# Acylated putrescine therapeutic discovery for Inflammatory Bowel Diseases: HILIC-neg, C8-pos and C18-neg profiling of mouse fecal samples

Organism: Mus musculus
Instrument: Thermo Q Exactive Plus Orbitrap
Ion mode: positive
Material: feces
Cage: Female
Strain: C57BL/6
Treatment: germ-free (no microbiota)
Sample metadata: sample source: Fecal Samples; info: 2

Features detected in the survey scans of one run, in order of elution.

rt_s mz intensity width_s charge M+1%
478 585.687 6.0e5 8 - -
478 585.436 5.5e5 7 - -
478 527.150 2.9e5 7 - -
478 1035.766 2.2e5 6 - -
478 682.849 7.3e5 9 - -
478 683.183 2.7e5 8 - -
478 530.494 2.4e5 3 1 37
478 760.563 7.6e5 7 - -
478 643.973 4.2e5 5 - -
478 632.967 3.8e5 7 - -
478 876.561 3.6e5 4 - -
478 599.504 3.5e5 4 1 35
478 654.980 2.9e5 6 - -
478 852.620 2.1e5 7 - -
478 574.430 5.0e5 7 2 87
478 570.487 2.7e5 3 - -
479 745.888 6.7e5 9 3 70
479 837.944 2.4e5 7 3 121
479 633.217 4.5e5 7 - -
479 604.532 3.8e5 3 - -
479 633.468 3.8e5 7 - -
479 542.494 3.1e5 4 1 39
479 516.144 2.2e5 7 - -
479 560.505 1.1e6 4 1 42
479 689.560 1.0e6 3 1 45
479 411.363 7.6e5 4 1 33
479 759.895 7.5e5 8 - -
479 574.681 6.0e5 7 2 39
479 563.674 5.0e5 8 - -
479 1014.254 4.9e5 8 2 64
479 823.938 3.5e5 8 - -
479 636.497 3.1e5 4 1 45
479 475.379 2.6e5 4 1 33
480 852.954 2.1e5 8 - -
480 582.487 7.6e5 4 1 40
480 564.176 2.2e5 9 - -
480 760.898 3.1e5 8 - -
480 633.719 2.2e5 6 - -
480 515.893 2.1e5 3 - -
481 838.612 2.3e5 7 - -
481 622.211 5.6e5 9 2 40
481 742.539 5.3e5 5 1 45
481 621.960 3.9e5 9 2 96
481 552.918 3.3e5 9 - -
481 745.219 8.3e5 10 3 121
481 563.423 4.2e5 8 2 81
482 823.269 2.9e5 9 3 149
482 558.487 2.4e5 5 1 44
482 731.213 7.6e5 9 - -
482 306.277 7.3e5 110 - -
482 754.539 4.8e5 4 1 42
482 611.455 4.3e5 8 - -
482 278.246 3.9e5 30 - -
482 707.607 2.2e5 3 1 46
483 808.928 5.3e5 8 3 74
483 665.656 5.0e5 4 1 46
483 552.668 4.3e5 10 2 35
483 541.661 3.6e5 10 - -
483 552.414 3.1e5 7 - -
483 804.555 2.2e5 5 1 62
483 730.879 1.0e6 9 - -
483 611.204 5.3e5 10 2 41
483 793.918 4.7e5 10 3 133
484 716.872 4.3e5 8 - -
484 669.741 2.9e5 5 - -
484 680.748 2.3e5 7 2 47
484 541.410 3.5e5 9 - -
484 808.593 3.2e5 7 - -
484 1065.289 2.1e5 8 - -
485 715.869 9.9e5 9 3 124
485 599.947 4.4e5 7 2 102
485 610.954 4.3e5 8 1 27
485 600.700 2.2e5 8 - -
485 449.376 1.3e6 3 - -
485 588.940 4.5e5 9 - -
485 541.912 2.7e5 8 - -
485 458.436 5.9e5 4 1 35
485 794.921 2.3e5 9 - -
485 669.992 2.3e5 7 - -
486 600.198 5.6e5 8 - -
486 794.586 5.3e5 7 - -
486 450.379 4.2e5 3 - -
486 1043.275 3.8e5 7 - -
486 658.735 3.2e5 7 2 47
486 658.484 2.5e5 7 2 112
486 427.394 1.3e6 5 1 37
486 779.577 8.0e5 9 - -
486 589.191 5.7e5 9 - -
486 780.246 3.1e5 7 - -
486 722.555 5.8e5 3 1 44
486 702.533 2.5e5 7 - -
487 409.383 1.3e6 5 1 35
487 668.620 5.0e5 4 1 46
487 700.573 4.7e5 4 1 45
487 589.442 4.0e5 9 - -
487 1043.777 2.4e5 9 - -
487 578.185 5.1e5 8 - -
487 647.728 3.6e5 7 - -
487 530.404 3.3e5 9 2 80
487 857.626 2.6e5 5 - -
487 433.405 2.2e5 4 1 39
487 842.616 2.2e5 8 1 68
487 779.911 5.3e5 7 - -
487 594.510 5.3e5 3 1 39
487 636.721 5.2e5 8 - -
487 530.655 4.0e5 9 - -
487 647.979 3.5e5 8 - -
487 638.609 3.2e5 4 1 45
488 764.901 8.6e5 8 3 83
488 524.505 6.7e5 3 1 37
488 779.243 5.6e5 8 - -
488 589.693 2.6e5 7 - -
488 295.227 2.4e5 3 - -
488 577.934 3.9e5 9 2 102
488 636.471 3.6e5 7 2 123
488 546.487 3.6e5 4 1 36
488 506.494 3.3e5 3 1 28
488 1042.774 3.3e5 9 - -
488 412.415 2.7e5 4 1 30
488 843.285 2.4e5 7 - -
488 648.229 2.1e5 6 - -
488 474.453 4.2e5 3 1 40
488 457.426 2.4e5 3 - -
489 554.515 5.5e5 3 1 33
489 479.408 5.0e5 4 1 32
489 647.478 3.3e5 6 - -
489 455.410 2.6e5 4 1 41
489 857.961 2.3e5 6 - -
489 415.394 1.2e6 3 1 29
489 750.226 9.7e5 8 - -
489 540.536 8.2e5 3 1 40
489 764.567 6.8e5 7 - -
489 536.505 6.2e5 4 1 40
489 625.715 5.3e5 9 - -
489 566.927 4.5e5 9 - -
489 842.951 3.5e5 7 - -
489 432.421 2.7e5 3 1 34
489 786.573 2.3e5 4 1 60
489 664.493 2.1e5 3 - -
489 560.505 8.7e5 4 1 49
489 684.252 2.2e5 7 - -
489 750.895 3.7e5 9 - -
490 828.275 3.9e5 7 3 80
490 625.464 4.1e5 6 2 99
490 637.223 2.2e5 7 - -
490 437.376 1.1e6 4 1 40
490 835.534 8.2e5 4 1 47
490 750.561 7.8e5 8 - -
490 567.178 5.6e5 7 - -
490 857.516 3.3e5 4 1 53
490 582.487 3.0e5 4 1 37
490 558.487 2.1e5 5 1 43
490 749.892 8.2e5 9 - -
490 684.502 2.2e5 2 - -
491 827.941 3.3e5 5 1 61
491 813.600 5.0e5 7 - -
491 614.458 4.6e5 7 1 24
491 567.429 4.4e5 7 - -
491 735.885 7.7e5 9 - -
491 728.521 2.2e5 5 - -
491 785.595 2.2e5 4 - -
491 567.680 2.1e5 8 - -
492 762.610 6.5e5 3 1 41
492 555.921 4.5e5 7 - -
492 876.561 4.1e5 4 1 54
492 718.539 3.4e5 5 1 49
492 735.216 9.3e5 9 1 38
492 614.959 4.7e5 7 - -
492 813.265 4.1e5 7 - -
492 813.934 4.0e5 8 - -
492 626.216 3.2e5 6 1 18
492 614.708 5.5e5 9 2 49
492 599.504 2.6e5 4 1 48
493 556.423 4.1e5 7 - -
493 673.496 2.1e5 5 - -
493 735.551 1.1e6 9 1 15
493 662.239 3.0e5 9 2 53
493 473.400 2.1e5 7 1 35
493 721.209 1.3e6 8 1 8
493 536.166 8.0e5 4 1 47
493 490.426 5.8e5 6 1 35
493 556.172 4.6e5 9 - -
493 1072.296 3.1e5 8 1 33
493 600.476 3.2e5 4 1 40
493 673.245 2.6e5 8 2 51
493 593.197 2.5e5 7 - -
493 778.537 2.3e5 6 1 49
494 662.489 3.1e5 6 - -
494 603.702 6.4e5 9 2 41
494 798.590 4.4e5 9 3 130
494 793.545 2.4e5 4 1 42
494 721.878 2.8e5 6 - -
494 721.544 6.2e5 9 - -
494 783.914 5.1e5 8 3 132
494 544.914 4.4e5 9 2 90
494 603.451 4.3e5 7 2 114
494 371.265 2.4e5 4 2 48
494 661.987 2.1e5 9 - -
495 545.165 5.4e5 9 - -
495 784.917 3.2e5 8 - -
496 1071.794 2.4e5 8 1 90
496 582.546 8.5e5 4 1 38
496 635.466 6.9e5 4 - -
496 592.695 5.9e5 8 - -
496 592.444 5.0e5 8 2 85
496 630.510 4.0e5 4 1 43
496 608.502 3.9e5 3 1 44
496 650.981 3.1e5 6 2 103
496 862.298 2.5e5 6 - -
496 604.528 9.2e5 4 1 48
496 547.400 8.6e5 4 1 36
496 569.382 5.5e5 4 1 38
496 640.476 4.5e5 6 - -
496 651.232 3.8e5 9 2 47
496 535.434 2.2e5 8 - -
496 545.667 2.1e5 6 - -
496 769.908 5.8e5 9 - -
497 724.571 7.5e5 3 - -
497 862.632 2.1e5 5 - -
497 702.589 3.1e5 4 - -
497 769.574 7.6e5 9 - -
497 581.939 4.5e5 8 - -
497 629.720 2.4e5 9 - -
497 770.242 3.1e5 8 - -
498 934.647 7.4e5 3 1 56
498 640.225 4.5e5 8 - -
498 830.570 3.3e5 7 - -
498 768.555 6.6e5 4 - -
498 629.219 5.6e5 8 - -
498 581.688 5.3e5 9 2 36
498 639.974 3.5e5 6 1 30
498 512.447 2.4e5 4 1 46
498 754.898 9.7e5 10 - -
498 755.232 6.6e5 8 - -
498 769.239 6.2e5 9 - -
498 833.281 2.9e5 9 - -
498 451.413 2.7e5 4 1 30
498 640.726 2.3e5 5 - -
499 581.437 7.8e5 7 1 35
499 570.682 4.8e5 8 2 40
499 536.504 2.6e5 4 - -
499 785.579 7.8e5 4 - -
499 754.563 7.4e5 9 - -
499 550.417 5.2e5 4 - -
499 617.961 4.5e5 7 1 34
500 832.612 3.0e5 7 3 139
500 628.968 4.5e5 6 1 22
500 570.431 4.1e5 8 2 100
500 755.567 3.0e5 10 - -
500 889.530 3.0e5 3 1 40
500 740.523 6.6e5 3 1 46
500 872.540 4.9e5 3 1 49
500 410.762 2.3e5 5 2 42
500 741.225 2.1e5 9 - -
501 618.212 6.4e5 6 - -
501 740.891 5.7e5 9 - -
501 818.271 4.7e5 8 - -
501 687.755 2.9e5 6 - -
501 828.553 2.8e5 4 1 60
501 629.470 4.0e5 8 - -
502 754.535 4.1e5 5 1 41
502 676.748 2.5e5 6 - -
502 803.930 3.7e5 9 3 77
502 665.491 2.6e5 6 2 115
502 739.888 1.2e6 9 3 124
502 607.205 6.2e5 8 2 40
502 559.424 5.2e5 9 2 81
502 618.463 4.8e5 7 - -
502 817.937 3.5e5 8 - -
502 734.630 2.6e5 5 1 48
502 559.675 7.0e5 9 2 36
502 576.476 4.9e5 4 1 41
502 818.605 3.5e5 7 - -
502 618.713 2.7e5 7 - -
502 576.499 2.4e5 6 1 45
503 866.970 2.5e5 6 - -
503 1098.016 2.4e5 3 1 74
503 665.742 2.9e5 10 2 62
503 606.954 4.9e5 7 2 93
503 803.261 4.3e5 9 3 129
504 741.551 1.0e6 4 1 27
504 773.584 3.0e5 4 - -
504 654.484 3.1e5 7 - -
504 596.700 2.7e5 3 - -
504 596.449 4.3e5 7 - -
504 796.594 3.7e5 4 - -
504 852.628 2.4e5 6 - -
505 801.549 9.9e5 4 1 52
505 584.502 9.9e5 4 1 42
505 788.586 5.3e5 7 - -
505 493.422 4.7e5 3 1 41
505 643.980 3.7e5 5 - -
505 552.431 2.6e5 11 1 50
505 866.635 2.1e5 9 - -
505 727.572 4.4e5 3 1 43
505 279.232 8.5e5 6 - -
505 595.948 4.4e5 8 - -
505 788.920 6.9e5 8 3 73
505 596.199 6.4e5 7 - -
505 611.465 3.7e5 5 1 38
505 965.618 3.7e5 3 - -
505 644.231 3.5e5 4 - -
505 488.468 2.9e5 4 1 34
505 561.449 2.4e5 4 1 36
506 774.580 6.3e5 8 - -
506 643.477 3.6e5 7 1 40
506 654.986 3.2e5 8 - -
506 606.510 2.8e5 3 1 36
506 867.304 2.7e5 2 - -
506 773.910 6.5e5 7 3 142
506 810.734 6.5e5 4 - -
506 770.569 6.1e5 6 - -
506 518.457 5.9e5 4 1 31
506 654.736 3.9e5 6 - -
506 832.716 2.9e5 4 1 54
506 808.606 2.3e5 2 - -
506 431.389 2.3e5 3 - -
507 546.489 8.9e5 4 1 38
507 708.464 7.4e5 4 1 41
507 584.941 4.8e5 6 2 86
507 643.729 4.7e5 6 - -
507 633.224 3.2e5 6 - -
507 967.773 3.1e5 3 1 95
507 966.622 2.4e5 4 - -
507 756.687 2.3e5 3 1 56
507 852.962 2.0e5 5 - -
507 573.935 6.9e5 7 - -
507 585.193 6.8e5 7 - -
507 572.504 5.1e5 4 1 41
507 774.913 3.0e5 4 - -
507 759.904 9.3e5 9 - -
507 621.465 4.5e5 6 - -
507 811.738 4.0e5 4 1 39
507 771.573 3.6e5 3 - -
507 851.960 3.4e5 6 3 102
507 680.504 2.6e5 4 - -
508 632.723 6.5e5 6 - -
508 632.973 4.0e5 8 2 47
508 574.687 3.5e5 8 - -
508 837.284 3.0e5 3 3 159
508 960.663 2.5e5 4 - -
508 838.287 2.2e5 2 - -
508 507.451 2.1e5 3 - -
508 702.517 2.1e5 5 - -
508 828.553 3.6e5 5 - -
508 552.500 2.6e5 3 1 37
509 764.523 4.5e5 4 1 60
509 632.471 4.3e5 6 - -
509 837.953 4.2e5 5 - -
509 822.609 3.6e5 3 3 152
509 691.260 2.6e5 5 - -
509 637.403 2.3e5 3 2 64
509 574.437 5.7e5 7 - -
509 807.933 3.9e5 7 1 69
509 533.443 3.3e5 4 - -
509 759.235 1.0e6 8 1 43
509 854.576 4.0e5 4 - -
509 395.367 3.0e5 6 1 36
509 680.002 2.1e5 8 - -
510 537.395 8.6e5 4 1 35
510 574.186 7.5e5 5 - -
510 535.473 4.1e5 4 1 35
510 669.496 3.1e5 5 - -
510 886.317 2.2e5 5 - -
510 298.199 2.1e5 6 - -
510 621.716 6.1e5 7 2 50
510 610.709 5.1e5 7 - -
510 515.413 4.3e5 5 1 46
510 680.253 2.6e5 3 - -
510 717.591 2.4e5 4 - -
510 546.456 3.2e5 4 1 39
510 759.630 2.7e5 3 - -
510 823.611 2.2e5 4 - -
510 669.246 4.6e5 3 - -
510 871.976 2.1e5 3 - -
511 865.529 1.0e6 4 1 60
511 532.440 9.6e5 5 - -
511 398.762 7.2e5 3 2 64
511 796.526 6.3e5 3 1 53
511 621.966 5.7e5 5 - -
511 696.651 3.8e5 5 1 60
511 666.641 3.3e5 5 1 45
511 777.544 2.8e5 2 2 122
511 837.549 2.1e5 3 1 48
511 855.580 2.1e5 3 - -
511 577.520 6.0e5 5 - -
511 842.522 5.8e5 4 1 38
511 781.055 4.0e5 3 1 42
511 816.625 3.1e5 3 1 51
511 910.512 2.2e5 4 1 75
511 599.954 3.9e5 8 - -
511 611.211 2.8e5 6 - -
511 769.559 2.5e5 2 2 66
511 658.741 2.1e5 5 - -
511 738.505 2.1e5 3 - -
512 658.490 3.9e5 4 - -
512 578.523 3.1e5 5 - -
512 610.459 4.5e5 4 - -
512 410.762 3.5e5 3 2 43
512 792.552 3.2e5 3 2 72
